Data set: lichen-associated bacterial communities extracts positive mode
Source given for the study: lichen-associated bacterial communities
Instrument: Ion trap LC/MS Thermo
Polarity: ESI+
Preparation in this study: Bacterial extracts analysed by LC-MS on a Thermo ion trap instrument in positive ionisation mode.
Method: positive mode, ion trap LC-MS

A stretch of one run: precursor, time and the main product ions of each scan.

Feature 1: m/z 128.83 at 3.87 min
mz=44.05 int=4
mz=88.64 int=3
mz=96.50 int=2
mz=100.88 int=16
mz=110.86 int=100

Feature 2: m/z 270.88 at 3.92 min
mz=102.60 int=69
mz=110.76 int=49
mz=149.10 int=52
mz=226.59 int=62
mz=234.62 int=44
mz=247.68 int=52
mz=252.17 int=44
mz=253.14 int=57
mz=260.51 int=45
mz=270.70 int=100

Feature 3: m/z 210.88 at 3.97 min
mz=70.02 int=13
mz=85.94 int=14
mz=126.91 int=17
mz=138.11 int=8
mz=140.75 int=6
mz=147.12 int=10
mz=175.05 int=7
mz=182.90 int=42
mz=192.96 int=100
mz=210.82 int=6

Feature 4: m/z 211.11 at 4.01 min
mz=69.97 int=9
mz=86.03 int=6
mz=111.03 int=10
mz=126.95 int=11
mz=128.82 int=7
mz=140.84 int=11
mz=174.86 int=6
mz=183.06 int=29
mz=192.26 int=6
mz=193.01 int=100

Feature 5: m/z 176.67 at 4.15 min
mz=97.07 int=2
mz=105.10 int=6
mz=134.91 int=17
mz=148.58 int=10
mz=150.85 int=5
mz=158.00 int=4
mz=158.87 int=100
mz=162.16 int=4
mz=166.36 int=3
mz=176.81 int=66

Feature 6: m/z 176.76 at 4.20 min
mz=93.69 int=4
mz=120.03 int=11
mz=134.96 int=10
mz=144.38 int=4
mz=146.76 int=4
mz=148.86 int=8
mz=157.83 int=10
mz=158.97 int=100
mz=160.00 int=8
mz=176.73 int=66

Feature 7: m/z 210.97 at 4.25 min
mz=69.99 int=19
mz=85.91 int=15
mz=126.73 int=15
mz=128.62 int=6
mz=140.86 int=8
mz=147.06 int=6
mz=182.38 int=7
mz=183.04 int=44
mz=192.95 int=100
mz=194.11 int=8

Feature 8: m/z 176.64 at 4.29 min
mz=81.02 int=8
mz=121.06 int=4
mz=134.87 int=10
mz=136.88 int=5
mz=147.84 int=6
mz=148.92 int=13
mz=157.83 int=7
mz=158.98 int=100
mz=159.95 int=7
mz=176.89 int=94

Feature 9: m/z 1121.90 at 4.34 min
mz=480.91 int=16
mz=534.16 int=8
mz=554.89 int=4
mz=758.32 int=17
mz=766.31 int=30
mz=877.91 int=57
mz=879.06 int=7
mz=889.87 int=30
mz=989.99 int=100
mz=1008.43 int=6

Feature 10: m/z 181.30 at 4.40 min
mz=86.02 int=7
mz=92.93 int=7
mz=96.00 int=24
mz=120.80 int=6
mz=139.86 int=6
mz=151.92 int=7
mz=153.02 int=100
mz=157.75 int=21
mz=163.01 int=10
mz=164.23 int=12

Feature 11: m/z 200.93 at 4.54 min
mz=100.84 int=3
mz=110.91 int=17
mz=126.86 int=2
mz=127.93 int=5
mz=128.82 int=100
mz=146.18 int=2
mz=146.80 int=18
mz=182.87 int=33
mz=200.71 int=3

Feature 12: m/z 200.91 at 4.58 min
mz=100.89 int=3
mz=110.11 int=2
mz=110.86 int=18
mz=128.76 int=100
mz=146.73 int=15
mz=164.85 int=3
mz=182.91 int=29

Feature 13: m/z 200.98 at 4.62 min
mz=100.96 int=3
mz=110.86 int=16
mz=127.92 int=5
mz=128.81 int=100
mz=146.79 int=16
mz=182.93 int=37

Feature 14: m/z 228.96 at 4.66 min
mz=82.96 int=4
mz=100.97 int=5
mz=127.72 int=8
mz=128.79 int=56
mz=140.89 int=12
mz=145.67 int=3
mz=146.80 int=54
mz=192.96 int=17
mz=210.09 int=5
mz=210.89 int=100

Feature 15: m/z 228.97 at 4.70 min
mz=82.76 int=6
mz=110.96 int=7
mz=128.83 int=52
mz=140.92 int=18
mz=145.79 int=2
mz=146.78 int=48
mz=193.01 int=18
mz=209.26 int=6
mz=210.88 int=100
mz=228.62 int=3

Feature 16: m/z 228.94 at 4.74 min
mz=71.05 int=3
mz=100.84 int=5
mz=110.93 int=5
mz=128.81 int=72
mz=140.90 int=16
mz=146.81 int=79
mz=192.89 int=21
mz=209.44 int=5
mz=210.18 int=14
mz=210.89 int=100

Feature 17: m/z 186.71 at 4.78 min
mz=68.95 int=10
mz=128.76 int=41
mz=135.80 int=21
mz=142.73 int=11
mz=146.71 int=9
mz=153.59 int=14
mz=163.67 int=100
mz=172.85 int=31
mz=181.52 int=98
mz=186.75 int=10

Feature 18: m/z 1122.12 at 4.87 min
mz=533.82 int=12
mz=778.06 int=18
mz=779.04 int=7
mz=789.97 int=26
mz=877.94 int=67
mz=878.98 int=27
mz=890.04 int=73
mz=969.82 int=22
mz=990.05 int=100
mz=1008.87 int=11

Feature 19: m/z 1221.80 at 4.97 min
mz=534.28 int=6
mz=631.80 int=4
mz=766.06 int=6
mz=777.91 int=7
mz=878.00 int=20
mz=890.13 int=4
mz=978.03 int=17
mz=990.03 int=62
mz=1089.95 int=100
mz=1221.89 int=10

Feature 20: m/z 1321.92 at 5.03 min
mz=646.18 int=22
mz=667.10 int=16
mz=877.90 int=17
mz=958.06 int=16
mz=977.96 int=44
mz=989.90 int=39
mz=1078.07 int=54
mz=1090.07 int=49
mz=1189.95 int=100
mz=1191.11 int=18

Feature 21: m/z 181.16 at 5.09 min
mz=85.81 int=15
mz=95.91 int=65
mz=119.79 int=8
mz=124.39 int=8
mz=134.53 int=12
mz=153.02 int=100
mz=157.60 int=43
mz=162.78 int=29
mz=163.92 int=12
mz=165.34 int=22

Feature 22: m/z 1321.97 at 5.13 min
mz=845.73 int=16
mz=878.96 int=18
mz=977.87 int=26
mz=989.98 int=32
mz=1078.15 int=19
mz=1079.34 int=37
mz=1090.08 int=63
mz=1090.93 int=26
mz=1190.04 int=100
mz=1191.18 int=23

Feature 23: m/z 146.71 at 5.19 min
mz=55.44 int=3
mz=89.99 int=2
mz=124.00 int=3
mz=128.73 int=100
mz=135.63 int=20
mz=146.82 int=8

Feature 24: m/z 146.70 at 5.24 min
mz=90.94 int=9
mz=91.74 int=3
mz=104.94 int=6
mz=117.98 int=7
mz=118.80 int=3
mz=126.58 int=5
mz=127.75 int=3
mz=128.81 int=100
mz=144.11 int=5
mz=146.92 int=8

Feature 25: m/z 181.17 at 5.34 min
mz=95.99 int=14
mz=124.97 int=9
mz=135.09 int=7
mz=153.03 int=100
mz=153.96 int=11
mz=157.71 int=22
mz=163.20 int=27
mz=164.10 int=16
mz=175.33 int=8
mz=181.53 int=14

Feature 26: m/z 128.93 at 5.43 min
mz=71.05 int=2
mz=82.74 int=4
mz=100.94 int=14
mz=110.23 int=18
mz=110.94 int=100
mz=128.77 int=8

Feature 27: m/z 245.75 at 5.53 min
mz=81.14 int=7
mz=120.04 int=15
mz=184.96 int=6
mz=199.84 int=5
mz=200.92 int=7
mz=226.87 int=9
mz=227.98 int=9
mz=228.89 int=100
mz=239.47 int=9
mz=245.77 int=7

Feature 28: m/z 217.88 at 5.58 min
mz=157.03 int=10
mz=159.05 int=16
mz=161.20 int=21
mz=170.73 int=10
mz=188.75 int=34
mz=191.53 int=9
mz=198.96 int=15
mz=200.73 int=100
mz=207.79 int=14
mz=216.29 int=8

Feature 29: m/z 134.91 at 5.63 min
mz=54.72 int=2
mz=79.05 int=9
mz=93.16 int=6
mz=96.17 int=11
mz=96.82 int=100
mz=107.02 int=32
mz=119.76 int=13
mz=125.08 int=6
mz=134.62 int=11

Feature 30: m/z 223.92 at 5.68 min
mz=92.99 int=10
mz=120.88 int=11
mz=149.08 int=6
mz=164.88 int=100
mz=176.82 int=4
mz=178.99 int=6
mz=181.23 int=3
mz=204.89 int=6
mz=213.70 int=13
mz=221.80 int=3

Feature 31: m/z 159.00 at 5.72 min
mz=78.95 int=13
mz=88.82 int=19
mz=96.85 int=47
mz=114.77 int=12
mz=124.69 int=52
mz=128.81 int=39
mz=130.86 int=100
mz=140.88 int=15
mz=146.57 int=19
mz=149.04 int=16

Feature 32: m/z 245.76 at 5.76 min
mz=94.42 int=16
mz=98.04 int=31
mz=119.61 int=15
mz=134.99 int=16
mz=146.98 int=19
mz=167.30 int=21
mz=217.02 int=51
mz=227.06 int=42
mz=228.78 int=100
mz=246.16 int=24

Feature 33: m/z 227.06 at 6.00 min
mz=86.01 int=6
mz=100.05 int=17
mz=116.87 int=3
mz=148.44 int=3
mz=171.22 int=3
mz=181.00 int=4
mz=199.05 int=9
mz=208.41 int=4
mz=209.03 int=100
mz=226.76 int=5

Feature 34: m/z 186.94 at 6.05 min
mz=114.83 int=23
mz=128.96 int=44
mz=131.08 int=20
mz=142.82 int=21
mz=146.43 int=57
mz=148.76 int=22
mz=163.71 int=100
mz=168.87 int=34
mz=172.84 int=84
mz=181.60 int=35

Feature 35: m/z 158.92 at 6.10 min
mz=88.81 int=35
mz=106.84 int=31
mz=114.67 int=31
mz=124.68 int=91
mz=128.92 int=72
mz=130.90 int=100
mz=135.52 int=23
mz=140.94 int=36
mz=146.47 int=69
mz=147.72 int=28

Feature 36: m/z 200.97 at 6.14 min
mz=100.91 int=4
mz=110.89 int=20
mz=127.65 int=4
mz=128.79 int=100
mz=146.72 int=30
mz=164.96 int=4
mz=182.89 int=35

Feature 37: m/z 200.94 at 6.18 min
mz=100.84 int=3
mz=110.85 int=23
mz=127.09 int=2
mz=128.77 int=100
mz=146.77 int=16
mz=176.84 int=2
mz=182.88 int=28
mz=186.38 int=3

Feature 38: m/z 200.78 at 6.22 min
mz=100.98 int=4
mz=110.85 int=13
mz=127.93 int=4
mz=128.79 int=100
mz=146.76 int=20
mz=152.90 int=3
mz=158.85 int=2
mz=182.86 int=31

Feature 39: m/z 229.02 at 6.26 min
mz=82.83 int=4
mz=100.98 int=7
mz=110.80 int=5
mz=128.20 int=3
mz=128.81 int=59
mz=140.08 int=3
mz=140.85 int=8
mz=146.76 int=61
mz=193.00 int=17
mz=210.85 int=100

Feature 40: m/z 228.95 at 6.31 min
mz=70.82 int=4
mz=82.89 int=5
mz=100.99 int=5
mz=110.92 int=6
mz=127.26 int=4
mz=128.74 int=47
mz=140.80 int=13
mz=146.74 int=54
mz=192.92 int=14
mz=210.84 int=100

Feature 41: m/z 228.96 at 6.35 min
mz=82.85 int=5
mz=100.91 int=4
mz=110.88 int=7
mz=127.32 int=2
mz=128.79 int=58
mz=140.77 int=11
mz=146.78 int=69
mz=192.98 int=20
mz=209.74 int=3
mz=210.85 int=100

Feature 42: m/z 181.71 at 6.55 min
mz=96.10 int=4
mz=136.03 int=18
mz=153.05 int=11
mz=164.01 int=3
mz=164.90 int=100

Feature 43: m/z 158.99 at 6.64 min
mz=81.04 int=21
mz=96.88 int=38
mz=106.70 int=31
mz=114.79 int=20
mz=124.82 int=90
mz=128.89 int=82
mz=130.89 int=100
mz=140.91 int=20
mz=146.72 int=44
mz=158.64 int=17

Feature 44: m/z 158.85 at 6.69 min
mz=88.77 int=27
mz=96.73 int=50
mz=106.79 int=29
mz=107.73 int=28
mz=114.77 int=52
mz=124.67 int=100
mz=128.86 int=57
mz=130.90 int=50
mz=140.86 int=51
mz=146.73 int=58

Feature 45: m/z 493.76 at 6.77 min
mz=252.93 int=60
mz=298.65 int=87
mz=380.03 int=65
mz=406.92 int=69
mz=409.58 int=52
mz=420.26 int=100
mz=449.45 int=87
mz=466.74 int=56
mz=491.50 int=99
mz=493.68 int=46

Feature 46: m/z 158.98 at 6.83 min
mz=78.94 int=27
mz=88.58 int=32
mz=96.89 int=21
mz=106.67 int=57
mz=122.91 int=20
mz=124.71 int=100
mz=128.77 int=44
mz=130.89 int=43
mz=141.46 int=28
mz=149.08 int=25

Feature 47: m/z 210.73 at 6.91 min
mz=70.08 int=24
mz=85.85 int=27
mz=125.22 int=16
mz=126.96 int=25
mz=146.68 int=16
mz=154.86 int=8
mz=175.11 int=16
mz=183.09 int=66
mz=192.95 int=100
mz=194.12 int=20

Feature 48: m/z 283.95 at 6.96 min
mz=169.02 int=45
mz=213.88 int=40
mz=233.34 int=61
mz=244.63 int=63
mz=258.03 int=52
mz=259.80 int=41
mz=260.49 int=79
mz=265.01 int=100
mz=271.49 int=48
mz=283.72 int=96

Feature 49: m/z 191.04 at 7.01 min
mz=70.10 int=14
mz=70.90 int=87
mz=96.83 int=44
mz=130.78 int=25
mz=136.77 int=18
mz=148.81 int=42
mz=158.83 int=77
mz=160.92 int=67
mz=166.83 int=100
mz=172.97 int=31

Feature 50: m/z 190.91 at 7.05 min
mz=70.98 int=100
mz=96.95 int=27
mz=108.66 int=16
mz=130.92 int=43
mz=133.05 int=22
mz=148.83 int=91
mz=158.97 int=71
mz=160.84 int=35
mz=166.72 int=84
mz=173.05 int=32

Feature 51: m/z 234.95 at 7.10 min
mz=159.91 int=33
mz=178.37 int=23
mz=179.10 int=81
mz=198.96 int=24
mz=203.49 int=45
mz=206.91 int=40
mz=210.64 int=73
mz=216.98 int=100
mz=219.73 int=20
mz=234.67 int=45

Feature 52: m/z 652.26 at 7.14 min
mz=330.06 int=37
mz=383.75 int=93
mz=465.05 int=100
mz=466.47 int=84
mz=491.60 int=57
mz=539.47 int=55
mz=605.93 int=70
mz=607.59 int=36
mz=618.83 int=28
mz=623.88 int=41

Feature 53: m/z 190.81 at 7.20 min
mz=70.91 int=100
mz=97.01 int=21
mz=108.85 int=16
mz=130.91 int=28
mz=134.94 int=14
mz=148.91 int=72
mz=158.85 int=60
mz=160.64 int=56
mz=166.77 int=73
mz=172.96 int=27

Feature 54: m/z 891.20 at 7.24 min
mz=300.12 int=27
mz=338.00 int=21
mz=726.49 int=35
mz=820.93 int=35
mz=826.40 int=54
mz=833.42 int=100
mz=854.50 int=25
mz=860.31 int=24
mz=862.70 int=22
mz=874.02 int=23

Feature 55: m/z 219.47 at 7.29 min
mz=159.21 int=4
mz=190.77 int=18
mz=200.83 int=5
mz=203.07 int=100
mz=204.11 int=15
mz=205.07 int=7
mz=208.07 int=5
mz=208.75 int=21
mz=214.56 int=6
mz=219.55 int=7

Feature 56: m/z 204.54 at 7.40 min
mz=120.07 int=25
mz=133.98 int=29
mz=144.03 int=58
mz=148.95 int=60
mz=176.96 int=100
mz=184.63 int=25
mz=186.75 int=27
mz=188.06 int=24
mz=189.20 int=50
mz=202.97 int=30

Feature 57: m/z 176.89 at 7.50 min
mz=120.70 int=3
mz=134.41 int=4
mz=135.02 int=7
mz=149.21 int=3
mz=158.89 int=100
mz=166.75 int=6
mz=168.16 int=2
mz=176.90 int=54

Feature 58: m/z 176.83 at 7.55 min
mz=129.73 int=3
mz=134.93 int=14
mz=136.09 int=4
mz=137.76 int=3
mz=147.27 int=3
mz=148.05 int=4
mz=148.96 int=3
mz=158.92 int=100
mz=176.87 int=59

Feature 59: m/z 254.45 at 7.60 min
mz=98.87 int=6
mz=194.12 int=55
mz=195.08 int=100
mz=196.14 int=11
mz=198.18 int=8
mz=220.14 int=6
mz=230.22 int=12
mz=236.95 int=60
mz=238.13 int=8
mz=252.30 int=5

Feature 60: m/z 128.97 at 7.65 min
mz=45.70 int=8
mz=68.94 int=4
mz=81.78 int=8
mz=100.04 int=24
mz=100.87 int=10
mz=110.91 int=100
mz=111.87 int=3
mz=128.84 int=16

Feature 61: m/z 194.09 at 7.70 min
mz=57.92 int=28
mz=134.98 int=100
mz=137.96 int=21
mz=164.77 int=4
mz=166.91 int=4
mz=175.04 int=6
mz=176.05 int=2

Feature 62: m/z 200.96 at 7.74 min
mz=100.96 int=3
mz=110.85 int=21
mz=127.92 int=7
mz=128.79 int=100
mz=146.66 int=25
mz=171.92 int=2
mz=182.95 int=33

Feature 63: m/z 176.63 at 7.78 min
mz=106.84 int=2
mz=112.76 int=6
mz=129.88 int=2
mz=134.87 int=8
mz=149.18 int=10
mz=150.81 int=5
mz=157.64 int=4
mz=158.95 int=100
mz=165.55 int=4
mz=176.88 int=47

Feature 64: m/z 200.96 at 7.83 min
mz=110.90 int=15
mz=127.87 int=7
mz=128.78 int=100
mz=146.83 int=23
mz=152.46 int=3
mz=164.76 int=2
mz=174.91 int=3
mz=182.83 int=27

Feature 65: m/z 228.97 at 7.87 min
mz=71.05 int=6
mz=85.97 int=3
mz=111.14 int=4
mz=127.98 int=9
mz=128.84 int=65
mz=140.67 int=12
mz=146.79 int=75
mz=193.00 int=20
mz=210.26 int=9
mz=210.93 int=100

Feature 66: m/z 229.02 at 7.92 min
mz=82.67 int=5
mz=110.71 int=5
mz=128.81 int=77
mz=140.80 int=14
mz=146.28 int=12
mz=146.94 int=38
mz=192.90 int=16
mz=207.03 int=4
mz=209.94 int=5
mz=210.86 int=100

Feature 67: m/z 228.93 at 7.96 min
mz=100.81 int=9
mz=110.70 int=8
mz=128.77 int=60
mz=140.84 int=19
mz=146.10 int=7
mz=146.78 int=87
mz=192.86 int=18
mz=202.68 int=4
mz=210.21 int=17
mz=210.95 int=100

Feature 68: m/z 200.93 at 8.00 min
mz=110.08 int=3
mz=110.88 int=18
mz=127.81 int=4
mz=128.83 int=100
mz=146.78 int=23
mz=177.09 int=3
mz=182.82 int=30

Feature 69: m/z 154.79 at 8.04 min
mz=69.98 int=33
mz=81.82 int=11
mz=83.83 int=3
mz=98.13 int=8
mz=99.06 int=13
mz=124.44 int=4
mz=126.94 int=100
mz=131.76 int=2

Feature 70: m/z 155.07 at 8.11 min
mz=69.97 int=19
mz=98.97 int=20
mz=126.97 int=100

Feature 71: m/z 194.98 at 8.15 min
mz=58.01 int=22
mz=110.32 int=3
mz=134.33 int=3
mz=134.99 int=100
mz=136.02 int=3
mz=138.04 int=41
mz=139.24 int=2
mz=151.17 int=2
mz=167.26 int=3
mz=175.95 int=4

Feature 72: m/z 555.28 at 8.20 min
mz=230.82 int=56
mz=329.24 int=50
mz=423.94 int=57
mz=465.85 int=52
mz=493.15 int=100
mz=498.20 int=37
mz=509.38 int=69
mz=511.79 int=36
mz=537.21 int=91
mz=538.21 int=52

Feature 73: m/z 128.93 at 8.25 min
mz=82.10 int=6
mz=100.99 int=13
mz=110.30 int=3
mz=110.92 int=100
mz=128.61 int=6

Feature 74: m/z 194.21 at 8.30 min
mz=57.96 int=28
mz=133.90 int=3
mz=135.00 int=100
mz=136.13 int=5
mz=137.98 int=39
mz=148.06 int=5
mz=175.12 int=7
mz=175.94 int=4
mz=177.11 int=5
mz=192.63 int=5

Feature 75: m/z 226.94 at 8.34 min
mz=74.91 int=5
mz=85.92 int=10
mz=99.97 int=14
mz=138.82 int=6
mz=179.07 int=6
mz=190.96 int=6
mz=208.21 int=19
mz=209.03 int=100
mz=212.29 int=6
mz=226.78 int=8

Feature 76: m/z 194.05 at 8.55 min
mz=57.98 int=25
mz=120.86 int=4
mz=134.98 int=100
mz=138.12 int=11
mz=148.11 int=4
mz=157.09 int=2
mz=166.06 int=3
mz=175.14 int=11
mz=180.97 int=6

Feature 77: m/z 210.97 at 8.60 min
mz=69.99 int=35
mz=85.92 int=21
mz=111.35 int=8
mz=126.93 int=20
mz=140.87 int=8
mz=146.83 int=9
mz=154.98 int=20
mz=183.00 int=100
mz=192.95 int=78
mz=193.98 int=18

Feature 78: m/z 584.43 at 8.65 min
mz=413.91 int=100
mz=527.24 int=48
mz=535.81 int=30
mz=540.16 int=25
mz=547.68 int=32
mz=548.93 int=35
mz=554.67 int=68
mz=557.69 int=43
mz=565.68 int=47
mz=568.65 int=21

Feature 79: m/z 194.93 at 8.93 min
mz=57.81 int=18
mz=120.01 int=6
mz=135.04 int=100
mz=136.07 int=14
mz=138.06 int=55
mz=161.90 int=9
mz=172.49 int=7
mz=175.88 int=10
mz=177.06 int=11
mz=194.59 int=12

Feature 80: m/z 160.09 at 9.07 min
mz=96.62 int=11
mz=127.81 int=5
mz=128.91 int=13
mz=130.33 int=10
mz=131.28 int=30
mz=132.08 int=100
mz=133.05 int=7
mz=146.43 int=5
mz=148.91 int=3
mz=157.93 int=7

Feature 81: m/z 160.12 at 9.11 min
mz=78.91 int=6
mz=88.84 int=4
mz=124.30 int=9
mz=128.73 int=7
mz=130.10 int=7
mz=131.05 int=12
mz=132.02 int=100
mz=132.94 int=11
mz=146.41 int=8
mz=149.58 int=11

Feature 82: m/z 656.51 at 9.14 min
mz=330.44 int=70
mz=477.01 int=64
mz=495.93 int=54
mz=520.49 int=100
mz=559.21 int=68
mz=578.03 int=100
mz=613.90 int=57
mz=620.87 int=63
mz=626.20 int=46
mz=638.07 int=54

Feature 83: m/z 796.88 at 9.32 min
mz=377.66 int=12
mz=519.37 int=22
mz=602.28 int=13
mz=661.31 int=23
mz=724.82 int=32
mz=726.45 int=100
mz=766.60 int=25
mz=768.49 int=49
mz=777.93 int=14
mz=785.11 int=19

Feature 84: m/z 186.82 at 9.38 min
mz=114.84 int=28
mz=128.86 int=64
mz=153.75 int=13
mz=163.72 int=58
mz=168.97 int=23
mz=169.66 int=15
mz=172.73 int=26
mz=180.26 int=13
mz=181.56 int=100
mz=186.79 int=22

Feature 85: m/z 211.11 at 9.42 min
mz=70.00 int=33
mz=85.95 int=35
mz=126.81 int=16
mz=140.95 int=13
mz=146.87 int=8
mz=155.01 int=26
mz=166.99 int=7
mz=183.01 int=100
mz=192.93 int=89
mz=194.09 int=12

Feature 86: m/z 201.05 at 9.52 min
mz=110.86 int=8
mz=128.78 int=100
mz=130.26 int=6
mz=131.01 int=4
mz=142.01 int=6
mz=146.80 int=17
mz=158.08 int=12
mz=159.02 int=27
mz=182.92 int=19
mz=201.05 int=15

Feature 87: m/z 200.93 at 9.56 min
mz=110.85 int=22
mz=126.83 int=3
mz=128.80 int=100
mz=141.95 int=2
mz=146.77 int=24
mz=158.13 int=8
mz=159.12 int=9
mz=159.97 int=3
mz=182.88 int=39
mz=200.97 int=5

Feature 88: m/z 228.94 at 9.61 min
mz=83.02 int=3
mz=100.97 int=6
mz=110.88 int=7
mz=128.80 int=66
mz=140.88 int=17
mz=145.57 int=4
mz=146.78 int=76
mz=192.89 int=9
mz=209.86 int=7
mz=210.88 int=100

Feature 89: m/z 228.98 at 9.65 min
mz=100.85 int=4
mz=111.08 int=3
mz=128.11 int=4
mz=128.81 int=48
mz=140.44 int=5
mz=141.06 int=4
mz=146.80 int=59
mz=193.03 int=17
mz=199.90 int=4
mz=210.95 int=100

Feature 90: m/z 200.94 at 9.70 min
mz=110.89 int=19
mz=128.78 int=100
mz=146.68 int=18
mz=152.98 int=4
mz=172.91 int=3
mz=182.88 int=34

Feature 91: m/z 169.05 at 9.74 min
mz=69.97 int=100
mz=85.30 int=3
mz=98.01 int=20
mz=98.73 int=3
mz=112.89 int=6
mz=141.01 int=60
mz=143.72 int=3
mz=151.16 int=9
mz=152.08 int=22

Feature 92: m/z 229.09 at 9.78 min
mz=82.92 int=3
mz=100.74 int=5
mz=110.91 int=9
mz=128.82 int=65
mz=140.85 int=13
mz=146.81 int=67
mz=192.97 int=29
mz=210.19 int=13
mz=210.92 int=100
mz=228.86 int=7

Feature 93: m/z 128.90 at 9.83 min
mz=45.76 int=18
mz=69.14 int=14
mz=73.05 int=31
mz=81.97 int=18
mz=84.05 int=18
mz=86.11 int=21
mz=100.95 int=25
mz=103.03 int=34
mz=110.82 int=100
mz=128.59 int=18

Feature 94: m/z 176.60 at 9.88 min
mz=59.11 int=6
mz=122.87 int=3
mz=134.50 int=7
mz=135.25 int=4
mz=148.38 int=11
mz=149.21 int=4
mz=153.55 int=5
mz=158.91 int=100
mz=174.95 int=12
mz=176.78 int=56

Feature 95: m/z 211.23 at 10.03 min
mz=69.94 int=38
mz=85.93 int=56
mz=126.99 int=17
mz=128.94 int=23
mz=155.02 int=19
mz=174.97 int=12
mz=182.40 int=16
mz=183.04 int=84
mz=192.90 int=100
mz=194.13 int=14

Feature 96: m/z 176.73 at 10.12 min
mz=114.64 int=5
mz=131.86 int=7
mz=134.98 int=36
mz=148.92 int=7
mz=157.94 int=7
mz=158.93 int=100
mz=174.88 int=25
mz=176.83 int=82

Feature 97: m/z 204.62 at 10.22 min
mz=96.20 int=21
mz=136.08 int=21
mz=162.03 int=26
mz=162.97 int=24
mz=176.97 int=79
mz=185.99 int=45
mz=186.93 int=27
mz=189.33 int=22
mz=192.89 int=43
mz=194.61 int=100

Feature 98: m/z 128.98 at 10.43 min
mz=73.01 int=3
mz=81.85 int=4
mz=85.80 int=5
mz=100.80 int=14
mz=110.78 int=100

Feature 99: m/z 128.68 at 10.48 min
mz=67.08 int=2
mz=70.08 int=3
mz=82.04 int=13
mz=83.99 int=11
mz=98.97 int=11
mz=100.91 int=18
mz=110.82 int=100

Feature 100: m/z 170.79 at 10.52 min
mz=72.02 int=37
mz=88.94 int=100
mz=91.90 int=55
mz=114.59 int=14
mz=128.72 int=15
mz=142.09 int=15
mz=142.96 int=55
mz=146.75 int=42
mz=152.98 int=14
mz=161.78 int=13
